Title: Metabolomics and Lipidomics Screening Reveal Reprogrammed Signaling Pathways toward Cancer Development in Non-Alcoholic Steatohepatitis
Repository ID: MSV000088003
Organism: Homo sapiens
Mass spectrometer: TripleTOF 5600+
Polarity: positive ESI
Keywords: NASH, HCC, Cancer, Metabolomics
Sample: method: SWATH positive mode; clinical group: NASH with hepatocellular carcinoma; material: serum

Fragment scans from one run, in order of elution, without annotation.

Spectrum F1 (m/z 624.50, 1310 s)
- 355.070	49
- 601.393	46
- 601.475	45
- 603.409	58
- 603.522	58
- 605.427	83
- 607.444	81
- 609.465	59
- 610.185	73
- 611.184	44
- 611.373	61
- 612.185	42
- 613.325	45
- 615.443	90
- 616.445	52
- 617.455	100
- 619.474	87
- 621.410	63

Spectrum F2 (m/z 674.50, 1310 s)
- 184.073	24
- 313.273	17
- 331.285	28
- 332.289	7
- 348.311	16
- 353.265	100
- 354.269	24
- 369.238	22
- 413.304	7
- 651.453	10
- 651.532	7
- 657.396	7
- 659.388	12
- 660.418	6
- 661.427	8
- 663.447	18
- 664.453	12
- 665.446	11

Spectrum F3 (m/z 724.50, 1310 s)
- 184.072	100
- 185.075	11
- 680.438	10
- 701.405	8
- 701.557	77
- 702.556	32
- 703.567	35
- 704.569	16
- 705.535	10
- 706.500	22
- 707.500	45
- 708.496	25
- 709.496	12
- 711.458	9
- 716.538	19
- 717.543	10
- 718.543	8
- 721.499	8

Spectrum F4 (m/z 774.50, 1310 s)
- 184.073	100
- 754.537	15
- 755.425	12
- 756.552	78
- 757.550	45
- 758.562	33
- 760.571	31
- 761.581	14
- 762.577	11
- 764.540	16
- 765.511	24
- 766.528	13
- 767.541	37
- 768.537	35
- 769.549	33
- 770.533	34
- 771.549	17
- 772.561	15

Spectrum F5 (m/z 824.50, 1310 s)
- 184.073	29
- 307.263	7
- 761.449	8
- 785.452	10
- 803.495	18
- 804.528	18
- 805.549	17
- 806.570	100
- 807.572	53
- 808.583	21
- 809.565	13
- 810.582	6
- 811.524	6
- 812.517	7
- 818.508	10
- 820.525	38
- 821.527	21
- 822.542	25

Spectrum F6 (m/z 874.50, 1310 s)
- 307.264	24
- 599.504	14
- 603.536	28
- 604.539	15
- 850.555	15
- 851.545	25
- 852.544	17
- 853.571	19
- 855.557	17
- 859.517	16
- 862.631	17
- 866.591	71
- 867.586	46
- 868.600	13
- 869.567	18
- 870.618	100
- 871.613	70
- 872.588	38

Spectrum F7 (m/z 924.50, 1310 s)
- 307.262	15
- 627.528	14
- 628.537	7
- 893.579	9
- 901.516	30
- 902.519	21
- 903.537	12
- 907.515	7
- 910.609	100
- 911.612	62
- 912.614	21
- 913.612	9
- 914.638	69
- 915.638	44
- 916.581	16
- 916.646	10
- 917.565	7
- 919.603	10

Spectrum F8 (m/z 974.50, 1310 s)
- 307.262	13
- 937.607	9
- 938.600	5
- 954.633	100
- 955.636	57
- 956.634	21
- 957.655	9
- 958.663	35
- 959.627	35
- 960.615	21
- 962.441	8
- 963.475	15
- 963.617	6
- 964.488	6
- 964.599	6
- 965.500	7
- 967.648	9
- 971.516	5

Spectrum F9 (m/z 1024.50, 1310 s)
- 563.219	5
- 1000.664	9
- 1001.669	7
- 1002.688	41
- 1003.658	38
- 1004.618	8
- 1005.505	6
- 1005.609	4
- 1005.706	6
- 1007.640	5
- 1013.472	4
- 1015.651	4
- 1019.235	6
- 1019.591	100
- 1020.594	55
- 1021.595	33
- 1022.614	9
- 1022.744	17

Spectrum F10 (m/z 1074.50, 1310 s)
- 561.229	4
- 1051.675	19
- 1052.645	5
- 1053.656	12
- 1057.708	5
- 1058.698	4
- 1059.664	8
- 1061.514	5
- 1062.605	4
- 1063.620	69
- 1064.646	39
- 1065.620	28
- 1066.644	4
- 1067.654	100
- 1068.642	74
- 1069.294	4
- 1069.651	44
- 1070.663	8

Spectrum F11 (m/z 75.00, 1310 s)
- 50.016	3
- 53.001	24
- 53.039	8
- 55.053	6
- 59.049	100
- 60.048	9
- 61.028	12
- 65.036	4
- 69.044	9
- 70.064	4
- 72.043	3
- 73.062	5

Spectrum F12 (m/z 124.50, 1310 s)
- 58.065	19
- 59.048	100
- 59.072	18
- 65.038	44
- 67.045	17
- 72.080	27
- 73.064	45
- 77.038	30
- 91.052	23
- 93.058	26
- 107.066	17
- 108.081	19
- 111.081	17
- 114.090	33
- 118.084	86
- 121.029	25
- 121.088	18
- 122.095	30

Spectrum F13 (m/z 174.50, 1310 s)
- 55.055	11
- 65.039	12
- 67.055	12
- 73.064	16
- 77.040	13
- 79.054	17
- 91.055	16
- 93.068	17
- 102.092	13
- 105.073	12
- 107.085	16
- 131.080	17
- 133.100	20
- 135.043	20
- 149.021	42
- 150.034	13
- 158.094	18
- 158.153	100

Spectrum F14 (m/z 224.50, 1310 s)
- 79.052	19
- 81.069	23
- 91.052	19
- 93.069	29
- 95.084	38
- 107.085	23
- 119.084	25
- 133.099	21
- 145.099	23
- 149.021	82
- 163.148	26
- 177.126	18
- 205.157	100
- 206.161	22
- 207.172	28
- 217.100	19
- 219.173	24
- 220.179	28

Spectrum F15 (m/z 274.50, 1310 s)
- 57.070	6
- 67.054	6
- 69.070	5
- 81.070	9
- 95.086	7
- 97.103	4
- 121.030	5
- 121.102	4
- 133.102	6
- 135.117	5
- 149.024	100
- 150.028	14
- 205.089	5
- 245.230	8
- 256.302	8
- 257.249	5
- 263.240	14
- 270.281	6

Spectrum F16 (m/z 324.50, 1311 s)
- 57.069	19
- 71.085	19
- 81.070	10
- 83.085	9
- 85.101	13
- 95.085	18
- 97.100	5
- 109.100	10
- 123.117	10
- 137.132	6
- 221.227	6
- 239.238	52
- 240.241	17
- 257.249	19
- 312.363	8
- 313.274	100
- 314.279	58
- 315.280	12

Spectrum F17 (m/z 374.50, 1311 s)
- 129.054	3
- 149.024	11
- 315.280	6
- 333.290	3
- 353.267	100
- 354.271	36
- 355.271	8
- 356.232	3
- 357.265	3
- 361.290	3
- 369.242	38
- 370.244	11
- 371.243	6

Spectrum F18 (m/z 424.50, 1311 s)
- 149.023	24
- 375.324	20
- 377.336	23
- 385.311	47
- 387.327	96
- 388.327	34
- 389.337	18
- 401.326	38
- 403.340	73
- 405.336	100
- 406.339	34
- 407.336	18
- 411.322	30
- 413.339	32
- 415.348	27
- 417.371	20
- 419.319	32
- 421.334	48

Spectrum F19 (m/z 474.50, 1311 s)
- 223.168	46
- 281.246	45
- 377.340	46
- 395.350	56
- 403.353	47
- 413.341	61
- 417.372	100
- 429.337	48
- 431.352	85
- 437.343	43
- 447.346	65
- 449.361	79
- 455.358	63
- 457.365	43
- 461.306	44
- 463.342	65
- 465.357	51
- 467.372	62

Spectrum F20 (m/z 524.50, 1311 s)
- 281.248	30
- 475.379	34
- 493.390	30
- 501.392	100
- 502.396	40
- 503.406	84
- 504.412	45
- 505.328	76
- 506.332	36
- 507.352	42
- 509.372	54
- 513.353	57
- 515.370	41
- 517.386	50
- 519.402	84
- 520.405	41
- 521.419	60
- 522.420	30

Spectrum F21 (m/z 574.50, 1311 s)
- 279.233	26
- 519.407	18
- 521.419	14
- 550.631	45
- 551.369	30
- 551.636	22
- 552.384	18
- 553.388	14
- 555.347	23
- 557.365	50
- 558.366	22
- 559.383	57
- 559.462	17
- 560.393	23
- 561.408	36
- 561.483	15
- 563.267	100
- 564.272	39

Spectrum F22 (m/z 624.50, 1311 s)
- 355.072	45
- 601.388	54
- 603.409	75
- 603.532	77
- 605.423	76
- 607.443	55
- 609.449	57
- 610.187	79
- 611.185	53
- 613.332	53
- 613.421	53
- 615.447	98
- 616.446	49
- 617.460	100
- 618.466	65
- 619.472	71
- 620.428	40
- 621.416	85

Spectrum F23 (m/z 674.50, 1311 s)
- 184.073	40
- 313.273	17
- 331.285	27
- 348.312	14
- 353.266	100
- 354.271	24
- 369.241	22
- 413.307	10
- 650.446	11
- 651.450	15
- 651.528	14
- 655.412	9
- 659.404	16
- 660.415	10
- 661.411	11
- 661.517	13
- 663.439	33
- 664.446	20

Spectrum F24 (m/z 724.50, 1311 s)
- 184.072	100
- 185.076	9
- 680.443	8
- 701.399	11
- 701.557	73
- 702.406	8
- 702.560	40
- 703.572	36
- 704.571	22
- 705.547	10
- 706.509	23
- 707.505	56
- 708.503	28
- 709.497	14
- 716.537	16
- 717.556	10
- 719.534	14
- 721.479	7

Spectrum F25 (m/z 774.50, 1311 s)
- 184.072	100
- 307.264	13
- 752.536	12
- 753.542	11
- 755.446	11
- 756.550	83
- 757.546	47
- 758.558	28
- 760.576	34
- 761.577	24
- 764.535	10
- 765.530	16
- 767.535	39
- 768.533	29
- 769.547	20
- 770.522	33
- 771.532	17
- 772.585	14

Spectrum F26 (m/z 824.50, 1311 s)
- 184.073	31
- 307.263	9
- 761.457	7
- 785.457	8
- 802.554	6
- 803.494	24
- 804.523	25
- 805.533	13
- 806.572	100
- 807.574	55
- 808.579	23
- 809.562	14
- 810.564	8
- 814.550	6
- 818.503	12
- 820.529	40
- 821.528	20
- 822.548	24

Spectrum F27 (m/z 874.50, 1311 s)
- 307.263	25
- 599.504	15
- 603.539	27
- 604.542	13
- 850.543	13
- 851.557	12
- 852.521	11
- 853.592	22
- 854.559	14
- 859.530	14
- 862.652	21
- 866.593	83
- 867.593	54
- 868.597	21
- 869.564	22
- 870.622	100
- 871.624	60
- 872.571	32

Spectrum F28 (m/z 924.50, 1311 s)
- 307.265	15
- 627.530	17
- 628.535	7
- 893.587	11
- 894.591	6
- 901.512	26
- 902.525	18
- 903.527	8
- 909.564	8
- 910.612	100
- 911.468	8
- 911.613	57
- 912.606	26
- 914.643	52
- 915.631	44
- 916.583	8
- 916.658	9
- 919.471	6

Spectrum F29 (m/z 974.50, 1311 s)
- 307.264	17
- 937.608	7
- 938.632	7
- 951.567	7
- 954.638	100
- 955.636	72
- 956.634	24
- 957.655	12
- 958.670	44
- 959.589	14
- 959.652	21
- 960.619	21
- 961.448	7
- 961.586	5
- 963.462	14
- 963.588	6
- 964.480	8
- 965.476	7

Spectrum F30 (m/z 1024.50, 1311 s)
- 1000.668	9
- 1001.668	9
- 1002.697	48
- 1003.689	34
- 1004.624	12
- 1004.693	6
- 1004.766	6
- 1005.609	7
- 1006.642	7
- 1007.653	12
- 1008.676	7
- 1014.640	8
- 1017.645	6
- 1019.593	100
- 1020.592	64
- 1021.582	38
- 1022.593	11
- 1022.755	16

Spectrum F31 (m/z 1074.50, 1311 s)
- 623.327	4
- 1051.663	14
- 1052.566	4
- 1052.683	7
- 1056.646	4
- 1058.499	5
- 1058.647	4
- 1061.322	4
- 1063.623	46
- 1064.624	34
- 1065.621	20
- 1066.646	3
- 1067.643	100
- 1068.508	4
- 1068.653	61
- 1069.652	39
- 1070.659	14
- 1071.657	5

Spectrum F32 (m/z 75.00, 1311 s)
- 50.015	7
- 51.025	4
- 53.004	22
- 53.039	9
- 55.055	4
- 56.050	4
- 59.051	100
- 60.056	5
- 61.029	9
- 65.039	4
- 69.046	13
- 70.066	5
- 72.082	7

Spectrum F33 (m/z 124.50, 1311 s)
- 55.053	22
- 59.049	100
- 59.071	17
- 65.038	50
- 70.066	20
- 72.082	15
- 73.064	44
- 77.038	24
- 80.046	15
- 91.053	26
- 93.059	18
- 107.074	16
- 108.078	21
- 109.010	22
- 118.084	77
- 121.029	28
- 121.084	22
- 122.097	24

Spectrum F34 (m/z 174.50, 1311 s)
- 73.064	15
- 79.054	14
- 81.069	10
- 91.054	15
- 93.067	17
- 102.089	12
- 105.070	18
- 107.084	22
- 121.099	11
- 135.104	19
- 149.021	36
- 149.094	16
- 150.024	13
- 156.079	13
- 158.094	23
- 158.152	100
- 159.154	14
- 170.094	11

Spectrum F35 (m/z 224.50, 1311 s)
- 67.054	16
- 81.069	18
- 91.053	15
- 93.069	25
- 95.086	14
- 107.084	19
- 119.084	19
- 121.099	17
- 131.084	14
- 145.099	21
- 149.022	58
- 159.063	14
- 163.145	23
- 177.054	14
- 205.158	100
- 206.161	16
- 219.172	22
- 220.181	33

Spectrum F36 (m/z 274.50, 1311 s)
- 57.070	5
- 67.054	6
- 69.070	4
- 81.071	8
- 95.086	7
- 109.101	4
- 121.102	3
- 133.100	5
- 135.118	5
- 147.118	4
- 149.024	100
- 150.026	9
- 205.087	5
- 245.229	9
- 256.299	6
- 257.251	4
- 263.240	13
- 270.282	5

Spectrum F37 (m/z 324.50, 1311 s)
- 57.070	23
- 69.069	7
- 71.085	24
- 81.070	14
- 83.085	11
- 85.100	17
- 95.085	22
- 97.100	7
- 109.100	14
- 123.117	10
- 137.133	7
- 239.237	60
- 240.241	22
- 257.249	23
- 312.363	9
- 313.273	97
- 314.277	100
- 315.282	12

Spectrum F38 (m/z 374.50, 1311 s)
- 149.023	10
- 315.282	7
- 345.278	3
- 353.265	100
- 354.271	32
- 355.269	9
- 356.234	4
- 364.305	3
- 369.239	35
- 370.246	13
- 371.238	9

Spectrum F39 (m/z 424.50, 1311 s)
- 377.335	22
- 385.313	45
- 387.324	95
- 388.331	35
- 389.338	26
- 401.334	36
- 403.340	72
- 404.344	24
- 405.336	100
- 406.338	37
- 407.328	23
- 411.326	35
- 413.340	31
- 414.336	22
- 415.343	25
- 417.365	34
- 419.320	32
- 421.333	50

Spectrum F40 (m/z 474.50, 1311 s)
- 223.170	54
- 263.236	47
- 377.339	55
- 395.350	78
- 403.355	52
- 413.340	76
- 417.372	100
- 419.350	47
- 429.339	51
- 431.352	88
- 435.380	48
- 437.338	45
- 447.346	79
- 449.362	86
- 455.363	69
- 463.339	74
- 465.362	56
- 467.371	67

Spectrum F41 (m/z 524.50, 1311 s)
- 475.380	29
- 483.382	31
- 485.394	30
- 493.389	25
- 501.391	100
- 502.396	44
- 503.406	81
- 504.410	46
- 505.325	72
- 506.331	32
- 507.350	45
- 509.372	45
- 513.355	50
- 515.368	41
- 517.387	52
- 519.400	80
- 520.406	41
- 521.417	63

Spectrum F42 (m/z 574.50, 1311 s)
- 279.231	26
- 519.404	15
- 550.630	62
- 551.369	40
- 551.632	23
- 552.388	25
- 553.395	14
- 555.347	31
- 557.362	64
- 558.366	29
- 559.384	77
- 559.469	20
- 560.393	28
- 561.411	47
- 561.482	18
- 562.412	14
- 563.265	100
- 564.269	40

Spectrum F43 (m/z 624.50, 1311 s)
- 601.393	50
- 603.406	73
- 603.526	71
- 604.408	42
- 605.428	64
- 607.441	74
- 608.424	44
- 609.452	49
- 610.188	59
- 611.401	59
- 613.322	59
- 613.423	40
- 615.440	91
- 617.454	98
- 618.459	54
- 619.468	100
- 620.447	59
- 621.415	93

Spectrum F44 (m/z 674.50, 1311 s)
- 184.072	47
- 313.273	19
- 331.284	34
- 348.310	22
- 353.265	100
- 354.270	25
- 369.240	30
- 413.306	13
- 651.448	20
- 651.529	17
- 657.361	22
- 659.429	17
- 661.399	16
- 661.518	13
- 663.446	47
- 664.448	22
- 665.438	20
- 672.517	16

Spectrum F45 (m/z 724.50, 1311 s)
- 184.074	100
- 185.077	11
- 680.432	19
- 701.415	14
- 701.562	77
- 702.424	9
- 702.566	40
- 703.574	38
- 704.574	18
- 706.507	23
- 707.506	51
- 708.504	24
- 709.506	15
- 713.495	7
- 715.471	7
- 716.538	15
- 717.561	9
- 719.570	8

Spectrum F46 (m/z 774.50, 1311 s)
- 184.074	100
- 307.267	14
- 751.574	13
- 754.534	14
- 755.492	21
- 756.556	90
- 757.558	47
- 758.561	25
- 759.466	23
- 760.583	49
- 761.586	20
- 762.565	13
- 765.543	12
- 767.541	42
- 768.526	32
- 769.568	36
- 770.538	37
- 772.575	19

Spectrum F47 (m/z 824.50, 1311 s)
- 184.073	30
- 307.264	10
- 761.450	5
- 785.450	9
- 786.446	5
- 802.547	5
- 803.493	28
- 804.531	22
- 805.521	18
- 806.567	100
- 807.571	52
- 808.573	24
- 809.574	13
- 810.557	8
- 818.501	7
- 820.527	39
- 821.529	22
- 822.551	24

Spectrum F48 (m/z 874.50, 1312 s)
- 307.262	26
- 599.504	13
- 603.532	38
- 604.532	19
- 850.538	13
- 851.537	19
- 853.566	21
- 854.556	14
- 855.563	13
- 862.643	19
- 863.575	13
- 866.585	91
- 867.589	61
- 868.592	18
- 869.573	16
- 870.613	100
- 871.605	71
- 872.602	23

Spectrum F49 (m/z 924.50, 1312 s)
- 307.262	20
- 627.533	16
- 893.583	12
- 901.521	34
- 902.519	15
- 903.518	13
- 905.523	10
- 910.607	100
- 911.612	64
- 912.606	24
- 913.612	14
- 914.640	48
- 915.624	36
- 916.556	8
- 916.632	13
- 919.577	11
- 920.601	9
- 924.496	7

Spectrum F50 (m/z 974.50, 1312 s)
- 307.262	17
- 937.609	9
- 938.608	6
- 951.472	5
- 954.634	100
- 955.493	5
- 955.638	57
- 956.643	18
- 957.628	16
- 958.660	44
- 959.641	42
- 960.639	23
- 961.484	5
- 963.477	25
- 964.494	9
- 965.481	9
- 965.631	5
- 971.425	6

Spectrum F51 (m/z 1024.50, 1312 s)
- 307.264	7
- 597.341	7
- 1000.662	10
- 1000.754	7
- 1001.657	7
- 1002.692	93
- 1003.611	8
- 1003.693	47
- 1004.693	16
- 1007.657	13
- 1008.657	9
- 1010.593	7
- 1011.586	8
- 1013.605	9
- 1019.587	100
- 1020.599	67
- 1021.603	33
- 1022.745	26

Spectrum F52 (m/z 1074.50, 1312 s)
- 595.326	5
- 617.311	5
- 1051.695	8
- 1053.552	6
- 1053.685	5
- 1055.326	5
- 1055.621	6
- 1061.618	5
- 1062.663	9
- 1063.625	48
- 1064.628	25
- 1065.620	16
- 1066.626	8
- 1067.650	100
- 1068.650	76
- 1069.642	37
- 1070.684	9
- 1072.552	5

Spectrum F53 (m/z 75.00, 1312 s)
- 50.014	7
- 51.025	4
- 53.004	14
- 53.041	13
- 58.876	3
- 59.051	100
- 60.047	10
- 61.031	9
- 65.040	6
- 67.993	4
- 68.048	4
- 69.046	11
- 72.082	4
- 73.066	9

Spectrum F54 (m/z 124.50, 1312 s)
- 58.066	51
- 59.049	69
- 59.071	21
- 65.039	36
- 66.045	17
- 67.055	20
- 73.065	38
- 77.038	20
- 79.054	16
- 80.049	26
- 91.055	17
- 93.057	17
- 108.080	28
- 118.085	100
- 119.089	17
- 121.028	33
- 121.090	20
- 122.098	22

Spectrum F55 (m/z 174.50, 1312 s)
- 55.055	15
- 57.069	13
- 73.064	13
- 79.054	14
- 81.070	13
- 91.053	22
- 93.061	19
- 102.091	17
- 105.070	15
- 107.085	24
- 121.099	13
- 135.108	15
- 149.023	40
- 158.099	17
- 158.155	100
- 159.160	15
- 163.045	12
- 170.098	18

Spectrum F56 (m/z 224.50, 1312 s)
- 79.055	16
- 91.056	19
- 93.071	24
- 95.087	18
- 107.087	17
- 119.086	20
- 133.102	18
- 135.081	18
- 145.102	22
- 149.025	81
- 159.069	16
- 163.150	22
- 177.130	17
- 205.162	100
- 206.163	16
- 207.176	22
- 219.178	19
- 220.183	26

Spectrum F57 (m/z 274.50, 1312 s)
- 57.071	5
- 67.055	5
- 69.072	4
- 81.071	6
- 95.087	8
- 97.102	4
- 109.103	4
- 123.118	4
- 133.102	4
- 135.117	5
- 147.119	4
- 149.025	100
- 150.029	11
- 205.089	6
- 245.230	7
- 256.305	4
- 263.243	12
- 270.280	7

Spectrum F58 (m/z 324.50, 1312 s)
- 57.071	13
- 71.087	13
- 81.071	8
- 83.087	7
- 85.102	10
- 95.087	13
- 97.103	5
- 109.103	8
- 123.118	7
- 137.134	5
- 221.227	4
- 239.238	41
- 240.241	11
- 257.249	14
- 312.366	6
- 313.274	75
- 314.280	100
- 315.281	7

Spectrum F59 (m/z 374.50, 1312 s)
- 149.024	13
- 315.280	9
- 333.290	6
- 353.267	100
- 354.274	43
- 355.272	10
- 356.246	4
- 357.291	3
- 359.289	3
- 361.298	5
- 363.315	6
- 368.386	3
- 369.242	38
- 370.246	15
- 371.245	6

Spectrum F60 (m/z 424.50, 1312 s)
- 149.025	21
- 375.324	23
- 377.338	27
- 385.311	42
- 387.328	96
- 388.332	34
- 389.335	23
- 401.336	34
- 403.335	66
- 404.335	24
- 405.339	100
- 406.345	36
- 411.327	42
- 413.341	25
- 415.348	25
- 417.370	32
- 419.313	24
- 421.336	45
